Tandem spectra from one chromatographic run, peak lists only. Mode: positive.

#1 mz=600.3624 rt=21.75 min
strong (>30%): 539.1901 364.2299
medium (5-30%): 582.3000 557.0594 539.9594 459.2090 390.2090 312.1764 237.0568
weak (<5%): 573.3428 557.6946 543.3776 525.4536 520.4092 515.1157 502.6606 461.1588 460.3904 436.3080 419.2592 399.1973 394.9955 393.1971 360.1465 350.1599 336.3059 314.3885 313.1487 304.1544 265.2344 229.1401 227.0734 219.1733 212.9749 189.2085 178.1071

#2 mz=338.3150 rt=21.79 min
strong (>30%): 321.1522 320.1867 303.2633
medium (5-30%): 322.0313 296.1892 280.3478 279.2883 278.1719 267.2644 263.2065 254.1851 241.9571 233.2394 227.0078 191.1513 162.0522 141.0655
weak (<5%): 293.7082 293.0226 285.1945 276.1936 275.2259 236.9431 209.8646 201.1450 196.2155 182.1263 149.0584 109.0332 97.1119

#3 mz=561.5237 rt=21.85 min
strong (>30%): 561.5246 281.2372
medium (5-30%): 544.4053 543.4432 529.5137 526.3697 518.6154 517.2729 516.0812 505.7552 503.3512 501.3451 487.2320 463.4974 390.2266 313.2089 280.3198 264.2611 263.2855 235.0742
weak (<5%): 527.4169 514.9475 488.9530 476.1771 473.3760 465.2007 461.7974 456.3419 449.0943 440.6556 420.3511 417.5062 369.1694 341.3142 265.2678 203.0976

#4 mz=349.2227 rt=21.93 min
strong (>30%): 332.1487 266.0843 208.0110
medium (5-30%): 331.1420 265.0921 207.0366 206.0693 170.1137
weak (<5%): 264.1397 209.0839 171.0700 144.1619 142.0812

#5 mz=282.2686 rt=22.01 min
strong (>30%): 265.2219 247.2313
medium (5-30%): 264.2029
weak (<5%): 245.2235 226.2061 212.2590 191.1721 184.2277 170.0893 163.2146 156.1775 150.9654 149.1428 142.1699 137.1602 114.1366

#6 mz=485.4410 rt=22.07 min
strong (>30%): 443.2523
medium (5-30%): 429.1576 279.1134 223.0512 195.0022 176.9918
weak (<5%): 430.1566 425.2408 373.0951 363.2841 350.2017 335.1757 297.1245 271.2048 256.2606 215.1423 203.1487 184.0722 159.0795 151.0512 147.1163 145.9973

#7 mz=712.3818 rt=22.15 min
strong (>30%): 704.6281 695.4750 670.3840 655.4418 654.4325
medium (5-30%): 696.1249 694.5225 693.5837 689.0431 684.6499 681.5353 669.3645 658.8110 652.4203 651.4825 644.3920 631.5393 626.2501 624.5839 615.6201 613.6075 589.4182 584.4941 581.6100 572.3973 546.3191 530.3796 446.2246 443.3668 426.1882 409.1999 367.1838 341.3629 293.1876 292.1368 184.1247

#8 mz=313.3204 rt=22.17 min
strong (>30%): 257.0286
medium (5-30%): 213.2116 82.9980 80.9885 69.0139

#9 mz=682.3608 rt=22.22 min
strong (>30%): 637.3029 581.2408
medium (5-30%): 525.1796
weak (<5%): 393.0846

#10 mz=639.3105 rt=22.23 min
strong (>30%): 583.2480 527.1854
medium (5-30%): 639.3110 582.2451 526.1829 471.1227 395.0909 394.0886 393.0854 338.0262 337.0230
weak (<5%): 581.2503 525.1753 470.1203 339.0276 240.0500 239.0461 148.1196 147.1166

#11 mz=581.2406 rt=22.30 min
strong (>30%): 581.2429 525.1807
medium (5-30%): 526.1844 469.1180 393.0864 337.0240
weak (<5%): 470.1218 394.0898 338.0272 295.1096 239.0469 189.1639 147.1170

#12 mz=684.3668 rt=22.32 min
strong (>30%): 583.2480 582.2455
medium (5-30%): 639.3090 527.1855 526.1795 525.1677
weak (<5%): 638.3054 603.8344 581.2444 399.4478 395.0864 394.0862 393.0799 341.0170 337.0211 271.2382 195.8117 164.9254 148.1198 148.0710

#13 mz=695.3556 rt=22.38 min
strong (>30%): 687.1846 686.4483 677.7262 635.4570 612.5187 497.5439
medium (5-30%): 662.0289 659.5445 641.5838 633.4836 622.5190 621.4944 610.4106 554.3625 523.3766 518.4063 466.4689 391.2048 321.3157 301.0733 235.0588 175.1563

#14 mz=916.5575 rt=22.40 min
strong (>30%): 581.2406
medium (5-30%): 637.3037 525.1783 393.0853 184.0729
weak (<5%): 850.5687 475.5661 469.1158 469.0721 452.0007 410.6549 375.9082 337.0214 261.8893 245.2248 211.7703 192.0096 133.0985 118.1504 106.8660

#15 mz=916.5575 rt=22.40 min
strong (>30%): 898.8190 637.4069
medium (5-30%): 832.1918 829.5264 793.7084 698.4370 633.1333 574.3785 280.3257
weak (<5%): 765.2725 540.3378 526.4083

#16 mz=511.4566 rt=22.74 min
strong (>30%): 493.3713 341.4094 230.1358
medium (5-30%): 509.1825 494.1176 483.5629 481.1032 469.7964 465.4315 455.2181 449.5435 435.4866 429.8753 422.2560 399.0600 398.1880 395.4574 369.3729 357.3690 355.1757 339.2401 283.1581 282.1789 281.2618 227.0968 223.0621 187.0821 185.1220 127.0922
weak (<5%): 450.1970 325.0664 285.2417 239.1335 168.8687 156.9525

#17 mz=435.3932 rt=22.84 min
strong (>30%): 418.3539 171.0905 154.0824
medium (5-30%): 417.4189
weak (<5%): 401.3421 400.4080 322.9510 321.0104 172.0487

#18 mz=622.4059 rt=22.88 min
strong (>30%): 184.0014
medium (5-30%): 604.5328 594.2037 567.1718 566.1073 534.9972 526.5943 356.1475 340.0640 294.8359 265.0857 237.1678 229.1647
weak (<5%): 529.1157 470.4626 354.2850 337.9994 297.0233 235.1630 204.0229

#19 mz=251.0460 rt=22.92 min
strong (>30%): 233.2734
medium (5-30%): 222.2036 209.1811 207.1847 177.1577 153.1474
weak (<5%): 222.9547 135.0894

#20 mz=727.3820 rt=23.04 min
strong (>30%): 669.3568
medium (5-30%): 709.4512 668.6759 667.4199 629.5090 628.5081
weak (<5%): 708.5989 695.4410 691.4550 683.4628 682.5964 681.7119 677.4165 672.1510 664.3098 637.3545 630.4253 612.1664 606.7173 554.5067 546.4156 540.3701 442.2382 369.0789 341.2827 219.0006 202.1207 184.0158

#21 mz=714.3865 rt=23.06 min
strong (>30%): 669.3305 613.2679 557.2054 369.1817
medium (5-30%): 313.1194
weak (<5%): 501.1428 383.1973 353.1876 339.1705 283.2625 283.1089 245.0929 184.0728 181.0256

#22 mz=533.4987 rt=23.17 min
strong (>30%): 278.2671
medium (5-30%): 515.3058 488.3866 432.2121
weak (<5%): 517.0978 516.2823 487.4339 417.4248 392.3892 305.2859

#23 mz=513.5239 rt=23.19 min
strong (>30%): 258.2444 257.2350 256.2163
weak (<5%): 496.7752 495.5211 453.3623 399.3394 389.2625

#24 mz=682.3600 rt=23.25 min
strong (>30%): 637.3032 581.2408
medium (5-30%): 525.1793 184.0728
weak (<5%): 541.3945 469.3454 393.0847 341.3040 185.0766

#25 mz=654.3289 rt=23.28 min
strong (>30%): 649.1674 638.9055 637.4466 636.4885 622.2014 612.2527 610.4528 605.7017 592.1942 556.5446 551.0212 548.6513 514.4192 508.7610 467.8964 466.2678 465.3019 443.3183 399.1073 388.1206 370.9006 341.2405 339.3147 326.9440 314.0968 244.9245 202.1392
medium (5-30%): 599.3107 344.1279 340.3491 297.2064 251.0771 227.1613 223.1972 184.0434

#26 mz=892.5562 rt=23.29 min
strong (>30%): 709.4624 637.2971 581.2394 256.2631 184.0728
medium (5-30%): 833.4568 751.4714 636.2896 525.1817 341.3054 258.2686 257.2663
weak (<5%): 769.4739 726.0784 588.5687 462.7571 327.0976 307.1618 279.7125 254.2710 206.2301 189.0041 185.0765

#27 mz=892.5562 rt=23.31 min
strong (>30%): 874.5135 833.4291 637.3815
medium (5-30%): 860.6545 856.5670 849.5077 805.4768 769.4932 751.5021 709.5641 707.5804 636.3516 524.4064
weak (<5%): 883.5271 875.5354 854.3739 848.7614 847.8540 838.7349 837.8832 831.7992 831.0021 816.8474 794.6425 776.3181 733.2886 726.9078 725.6440 720.4399 688.4817 654.1669 635.4307 581.3262 521.4116 370.2632 256.2350

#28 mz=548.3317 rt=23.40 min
strong (>30%): 341.3128
weak (<5%): 530.4492 461.2530 443.2928 281.9831 264.0791

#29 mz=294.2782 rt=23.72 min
strong (>30%): 277.2158 265.2320 259.2570
medium (5-30%): 276.3149 263.3006 247.2461 245.1885 238.2554 235.2878 224.2541 221.1371 210.1735 203.2141 198.1323 196.1405 193.1677 189.1905 184.1738 182.2338 179.1273 175.1092 170.1873 168.1350 167.1159 165.1734 161.1374 156.1781 149.1775 147.0683 142.1737 137.0965 133.1255 128.1284 121.1313
weak (<5%): 212.2152 207.1140

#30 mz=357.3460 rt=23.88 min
strong (>30%): 340.2141 339.2948 303.3318 267.0038 233.1880 223.1114
medium (5-30%): 347.3522 311.1127 308.2203 287.1704 270.2758 268.8931 264.7348 254.2362 129.0329
weak (<5%): 239.1498

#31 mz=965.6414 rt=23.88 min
strong (>30%): 343.3109 342.3074 341.3041 227.1998
medium (5-30%): 311.3131 310.3105 228.2020 184.0726 155.0098 133.0854
weak (<5%): 904.4355 872.9641 849.8990 834.0231 823.6539 785.3046 733.2108 690.5173 574.0006 336.6619 325.2851 320.0560 312.2038 281.3020 216.0627 207.7608 140.8277 140.1129 114.8982

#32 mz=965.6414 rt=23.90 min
strong (>30%): 484.3247 483.3009 482.3207
medium (5-30%): 947.8278 466.2899 465.2634 464.2494 343.2436 342.3458 341.2916 227.0882
weak (<5%): 948.6948 933.7079 932.8125 929.4791 922.2214 912.6643 906.5203 905.6498 879.4552 705.6758 655.3361 423.3253 422.2277 228.2785

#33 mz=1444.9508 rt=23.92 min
strong (>30%): 1413.5386 1384.7343 1357.8831 1117.6106 1066.9299 854.4413 696.5034
medium (5-30%): 1414.7965 1382.7974 1318.6516 1268.8120 1134.4380 963.7833 941.2773 907.7766 738.4100 709.9631 681.6735 464.2631

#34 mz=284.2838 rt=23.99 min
strong (>30%): 267.2293 249.2007
medium (5-30%): 266.1919 248.2312 247.1706
weak (<5%): 242.1018 228.2292 227.1006 214.1670 200.1845 199.2059 191.1361 186.1723 185.1602 182.1798 178.0910 168.1719 167.1492 165.1231 164.1803 163.1491 153.1776 144.1587 143.1089 142.0977 139.1430 137.0400 129.1050 128.1184 125.0962 114.1437 96.1213

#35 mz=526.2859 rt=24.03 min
strong (>30%): 526.2869 465.2343
medium (5-30%): 167.9793
weak (<5%): 483.2442 341.3039 185.9897 184.0730 106.0497 104.1069

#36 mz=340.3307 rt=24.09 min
strong (>30%): 322.2863 267.2171 265.3171 247.2085 167.0528 135.0054 123.1059 109.1210 95.1058
medium (5-30%): 270.0121 125.0994 83.0744

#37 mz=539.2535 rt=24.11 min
strong (>30%): 483.2076 158.9968
medium (5-30%): 253.0326 230.9952 175.0470
weak (<5%): 521.4818 484.2063 455.1634 287.1442 147.0924 144.0431 140.9594 131.0819 129.1483

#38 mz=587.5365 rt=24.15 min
strong (>30%): 570.3484 569.3238 545.4213 542.3812 489.4145 396.3097 395.3787 342.3197 341.3745 306.3591 305.1874
medium (5-30%): 578.4378 551.1969 544.7584 528.3634 527.2548 499.5129 495.2673 490.2059 477.1944 457.0527 447.4379 446.3768 419.9089 417.4496 384.4302 380.8231 369.1781 343.3448 323.2061 321.0046 320.1673 312.3892 304.2177 303.0369 302.1263

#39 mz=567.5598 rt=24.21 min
strong (>30%): 549.4498 426.4422
medium (5-30%): 553.3173 550.8431 550.2209 535.3396 520.2825 495.5223 479.3014 477.5642 457.0677 453.2167 430.2812 425.1590 423.3795 413.2918 395.1521 371.2538 353.3537 341.3083 228.2590 225.2840 211.1766
weak (<5%): 538.8243 488.3534 339.2732 337.1999 321.1996 281.1770 218.0216

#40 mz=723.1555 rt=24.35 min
strong (>30%): 705.4954 704.4247 624.5145 184.0562
medium (5-30%): 714.4587 713.6320 690.5367 680.4546 679.4309 678.3820 675.2048 666.4985 663.4973 662.2799 658.6465 654.5590 652.4561 626.5832 625.5775 599.4818 583.4081 582.7925 582.1892 581.2599 579.6944 572.7806 568.2144 555.4266 531.5913 507.2838 467.2021 458.0544 456.1403 412.0967 353.2752 318.1846

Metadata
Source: Mus musculus
Acquired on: LTQ Orbitrap Velos
Strain: C57BL/6J
Time: 1 days
Extract: MPLEx chloroform/methanol, lipid phase
Method: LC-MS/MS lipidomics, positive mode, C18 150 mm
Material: brain cortex
Treatment: mock (PBS)
Project: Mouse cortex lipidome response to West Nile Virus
